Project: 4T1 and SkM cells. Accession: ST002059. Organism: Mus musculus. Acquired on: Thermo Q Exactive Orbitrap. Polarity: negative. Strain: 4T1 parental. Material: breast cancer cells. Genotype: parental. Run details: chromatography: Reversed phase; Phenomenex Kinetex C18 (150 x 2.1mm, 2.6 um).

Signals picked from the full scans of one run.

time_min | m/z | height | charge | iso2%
0.84 | 188.865 | 3.8e4 | - | -
0.84 | 189.863 | 3.4e4 | - | -
0.84 | 257.851 | 2.4e4 | - | -
0.84 | 265.901 | 2.3e4 | - | -
0.84 | 187.884 | 1.5e4 | - | -
0.84 | 372.841 | 1.2e4 | - | -
0.84 | 138.914 | 1.2e4 | - | -
0.84 | 174.886 | 1.1e4 | - | -
0.84 | 334.886 | 9.4e3 | - | -
0.84 | 197.807 | 9.2e3 | - | -
0.84 | 246.825 | 9.2e3 | - | -
0.84 | 268.942 | 9.1e3 | - | -
0.84 | 156.894 | 9.1e3 | - | -
0.84 | 267.898 | 7.7e3 | - | -
0.84 | 129.004 | 7.3e3 | - | -
0.84 | 314.906 | 6.7e3 | - | -
0.85 | 426.023 | 4.4e4 | - | -
0.85 | 178.972 | 3.5e4 | - | -
0.85 | 338.989 | 1.2e4 | - | -
0.85 | 198.911 | 9.2e3 | - | -
0.85 | 152.905 | 9.0e3 | - | -
0.85 | 259.849 | 7.5e3 | - | -
0.87 | 157.871 | 1.5e4 | - | -
0.87 | 158.006 | 6.8e3 | - | -
0.88 | 194.967 | 7.5e3 | - | -
0.88 | 206.967 | 7.0e3 | - | -
0.89 | 118.926 | 1.1e4 | - | -
0.89 | 124.014 | 5.7e3 | - | -
0.90 | 137.034 | 5.3e4 | - | -
0.90 | 226.927 | 1.6e4 | - | -
0.90 | 187.009 | 1.2e4 | - | -
0.90 | 238.969 | 1.0e4 | - | -
0.90 | 232.975 | 1.0e4 | - | -
0.90 | 104.017 | 8.1e3 | - | -
0.90 | 152.925 | 7.9e3 | - | -
0.91 | 153.923 | 3.7e4 | - | -
0.91 | 176.969 | 2.7e4 | - | -
0.91 | 217.003 | 2.3e4 | - | -
0.91 | 89.924 | 1.7e4 | - | -
0.91 | 218.959 | 1.4e4 | - | -
0.91 | 156.990 | 1.1e4 | - | -
0.91 | 290.943 | 1.1e4 | - | -
0.91 | 161.936 | 1.0e4 | - | -
0.92 | 188.045 | 4.3e4 | - | -
0.92 | 266.062 | 2.5e4 | - | -
0.92 | 279.016 | 1.8e4 | - | -
0.92 | 190.042 | 1.4e4 | - | -
0.92 | 148.938 | 9.5e3 | - | -
0.92 | 116.948 | 6.4e3 | - | -
0.92 | 236.971 | 6.5e4 | - | -
0.92 | 222.955 | 6.4e4 | - | -
0.92 | 202.987 | 5.1e4 | - | -
0.92 | 288.948 | 3.5e4 | - | -
0.92 | 212.910 | 1.8e4 | - | -
0.92 | 303.961 | 1.8e4 | - | -
0.92 | 196.915 | 1.7e4 | - | -
0.92 | 209.004 | 1.7e4 | - | -
0.92 | 162.954 | 1.5e4 | - | -
0.92 | 356.935 | 1.4e4 | - | -
0.92 | 357.933 | 1.2e4 | - | -
0.92 | 313.863 | 1.2e4 | - | -
0.92 | 328.876 | 1.1e4 | - | -
0.92 | 178.965 | 1.1e4 | - | -
0.92 | 327.878 | 1.1e4 | - | -
0.92 | 199.910 | 1.1e4 | - | -
0.92 | 210.931 | 1.1e4 | - | -
0.92 | 304.832 | 8.3e3 | - | -
0.92 | 201.025 | 6.7e3 | - | -
0.92 | 403.855 | 6.6e3 | - | -
0.92 | 104.928 | 6.5e3 | - | -
0.92 | 166.011 | 6.4e3 | - | -
0.92 | 160.953 | 5.9e3 | - | -
0.93 | 208.939 | 6.0e4 | - | -
0.93 | 289.945 | 3.9e4 | - | -
0.93 | 176.949 | 3.9e4 | - | -
0.93 | 131.034 | 3.2e4 | - | -
0.93 | 154.904 | 3.1e4 | - | -
0.93 | 106.927 | 1.9e4 | - | -
0.93 | 302.963 | 1.5e4 | - | -
0.93 | 211.929 | 1.2e4 | - | -
0.93 | 210.937 | 1.1e4 | - | -
0.93 | 224.953 | 8.6e3 | - | -
0.93 | 91.920 | 7.1e3 | - | -
0.93 | 217.924 | 7.0e3 | - | -
0.93 | 108.923 | 6.9e3 | - | -
0.93 | 164.931 | 5.6e3 | - | -
0.93 | 118.906 | 4.8e3 | - | -
0.94 | 199.892 | 6.2e4 | - | -
0.94 | 267.880 | 3.3e4 | - | -
0.94 | 150.909 | 2.8e4 | - | -
0.94 | 151.951 | 2.3e4 | - | -
0.94 | 213.908 | 1.6e4 | - | -
0.94 | 119.961 | 1.6e4 | - | -
0.94 | 200.890 | 1.5e4 | - | -
0.94 | 130.964 | 1.2e4 | - | -
0.94 | 144.066 | 1.1e4 | - | -
0.94 | 201.124 | 9.6e3 | - | -
0.94 | 280.898 | 8.6e3 | - | -
0.94 | 159.868 | 7.2e3 | - | -
0.94 | 303.902 | 6.8e3 | - | -
0.94 | 192.858 | 5.9e3 | - | -
0.94 | 281.896 | 5.9e3 | - | -
0.94 | 166.960 | 5.5e3 | - | -
0.94 | 246.824 | 4.8e3 | - | -
0.96 | 118.925 | 1.0e4 | - | -
0.96 | 289.010 | 7.7e3 | - | -
0.96 | 81.044 | 6.5e3 | - | -
0.96 | 165.006 | 6.3e3 | - | -
0.97 | 426.022 | 6.0e4 | 1 | -
0.97 | 132.945 | 5.1e4 | - | -
0.97 | 184.985 | 3.6e4 | - | -
0.97 | 198.894 | 3.5e4 | - | -
0.97 | 259.130 | 2.9e4 | - | -
0.97 | 318.512 | 1.7e4 | - | -
0.97 | 442.017 | 1.5e4 | - | -
0.97 | 338.989 | 1.3e4 | - | -
0.97 | 157.050 | 1.2e4 | - | -
0.97 | 206.967 | 9.2e3 | - | -
0.97 | 245.898 | 7.6e3 | - | -
0.97 | 448.004 | 6.5e3 | - | -
0.98 | 145.050 | 5.9e4 | - | -
0.98 | 155.902 | 3.6e4 | - | -
0.98 | 115.014 | 1.1e4 | - | -
0.98 | 166.974 | 9.2e3 | - | -
0.98 | 214.905 | 8.3e3 | - | -
0.98 | 382.550 | 7.7e4 | - | -
0.99 | 365.050 | 8.3e4 | - | -
0.99 | 325.032 | 7.3e4 | - | -
0.99 | 403.048 | 4.5e4 | - | -
0.99 | 305.047 | 3.3e4 | - | -
0.99 | 314.906 | 5.0e3 | - | -
1.00 | 73.028 | 3.2e4 | - | -
1.00 | 393.542 | 5.8e3 | - | -
1.00 | 165.040 | 4.5e3 | - | -
1.00 | 98.954 | 4.3e3 | - | -
1.01 | 350.072 | 5.2e4 | - | -
1.01 | 194.946 | 4.9e4 | - | -
1.01 | 383.052 | 2.1e4 | - | -
1.01 | 156.899 | 1.4e4 | - | -
1.01 | 221.963 | 7.0e3 | - | -
1.01 | 259.848 | 5.7e3 | - | -
1.01 | 216.919 | 5.3e3 | - | -
1.01 | 168.990 | 5.3e3 | - | -
1.01 | 225.840 | 4.9e3 | - | -
1.02 | 258.850 | 6.5e3 | - | -
1.02 | 123.008 | 4.8e3 | - | -
1.03 | 118.925 | 1.6e4 | - | -
1.04 | 187.108 | 4.0e4 | - | -
1.04 | 158.081 | 2.5e4 | - | -
1.04 | 165.018 | 6.4e4 | - | -
1.04 | 157.050 | 4.7e3 | - | -
1.05 | 311.897 | 7.0e3 | - | -
1.05 | 129.004 | 4.0e3 | - | -
1.06 | 159.065 | 3.3e4 | - | -
1.06 | 168.066 | 1.3e4 | - | -
1.06 | 221.067 | 4.6e3 | - | -
1.06 | 112.998 | 4.4e3 | - | -
1.06 | 172.105 | 4.4e3 | - | -
1.07 | 85.028 | 3.5e4 | - | -
1.07 | 383.114 | 2.5e4 | - | -
1.07 | 123.979 | 1.4e4 | - | -
1.07 | 162.930 | 7.2e3 | - | -
1.07 | 301.907 | 5.6e3 | - | -
1.07 | 145.873 | 5.3e3 | - | -
1.07 | 138.018 | 5.2e3 | - | -
1.07 | 165.960 | 3.9e3 | - | -
1.08 | 191.019 | 2.1e4 | - | -
1.08 | 153.868 | 7.3e3 | - | -
1.08 | 189.077 | 6.8e3 | - | -
1.08 | 152.905 | 5.1e3 | - | -
1.08 | 170.081 | 4.6e3 | - | -
1.08 | 225.062 | 4.5e3 | - | -
1.09 | 176.935 | 2.7e4 | - | -
1.09 | 193.072 | 9.6e3 | - | -
1.09 | 133.040 | 5.9e3 | - | -
1.10 | 91.029 | 6.3e4 | - | -
1.10 | 110.035 | 5.7e4 | - | -
1.10 | 171.065 | 2.6e4 | - | -
1.10 | 156.040 | 8.8e3 | - | -
1.10 | 205.072 | 5.3e3 | - | -
1.10 | 167.056 | 4.5e3 | - | -
1.10 | 164.931 | 4.1e3 | - | -
1.11 | 140.045 | 4.6e4 | - | -
1.11 | 92.973 | 5.5e3 | - | -
1.11 | 107.037 | 3.6e3 | - | -
1.11 | 152.938 | 5.6e3 | - | -
1.12 | 74.960 | 1.6e4 | - | -
1.12 | 233.919 | 9.1e3 | - | -
1.12 | 118.950 | 8.1e3 | - | -
1.12 | 164.895 | 7.1e3 | - | -
1.12 | 220.965 | 6.2e3 | - | -
1.12 | 76.957 | 6.0e3 | - | -
1.12 | 121.051 | 5.6e3 | - | -
1.12 | 136.006 | 3.7e3 | - | -
1.13 | 139.039 | 4.6e3 | - | -
1.13 | 116.024 | 4.1e3 | - | -
1.13 | 109.941 | 3.3e3 | - | -
1.14 | 84.027 | 3.7e4 | - | -
1.14 | 172.027 | 7.6e3 | - | -
1.14 | 90.008 | 5.0e3 | - | -
